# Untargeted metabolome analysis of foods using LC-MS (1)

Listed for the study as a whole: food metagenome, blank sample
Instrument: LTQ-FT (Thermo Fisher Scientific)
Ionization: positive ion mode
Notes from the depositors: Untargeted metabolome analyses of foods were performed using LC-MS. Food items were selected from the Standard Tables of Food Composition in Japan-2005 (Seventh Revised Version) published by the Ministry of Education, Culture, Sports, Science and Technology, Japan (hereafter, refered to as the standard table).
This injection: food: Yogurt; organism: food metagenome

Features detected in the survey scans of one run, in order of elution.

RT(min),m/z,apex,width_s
31.93,662.119,7.0e4,7
32.05,735.958,9.9e4,5
32.08,558.664,1.3e5,11
32.08,558.865,1.0e5,12
32.08,558.464,8.2e4,12
32.08,698.329,8.2e4,9
32.08,436.898,7.2e4,11
32.08,698.078,7.0e4,11
32.11,612.634,2.3e5,12
32.11,613.302,2.3e5,14
32.11,592.059,1.8e5,36
32.14,788.075,1.8e5,31
32.14,918.949,1.3e5,12
32.14,918.699,1.2e5,12
32.14,919.451,6.9e4,10
32.20,618.328,8.7e4,12
32.20,511.033,8.7e4,5
32.28,659.805,1.4e5,10
32.31,550.794,1.8e5,46
32.34,632.306,3.0e5,14
32.34,632.506,3.0e5,14
32.34,632.706,1.5e5,15
32.34,790.131,1.2e5,14
32.34,790.381,1.2e5,12
32.34,860.607,1.1e5,14
32.34,860.808,1.1e5,10
32.34,632.907,9.2e4,14
32.34,717.341,6.3e4,14
32.34,551.546,6.0e4,19
32.37,632.105,2.0e5,14
32.37,511.283,1.5e5,12
32.37,860.408,8.6e4,12
32.42,690.532,7.5e4,19
32.42,613.811,7.2e4,8
32.45,1019.557,2.8e5,34
32.45,379.711,2.3e5,7
32.45,551.045,2.0e5,50
32.45,680.015,1.3e5,42
32.45,530.735,1.3e5,10
32.45,551.296,1.1e5,19
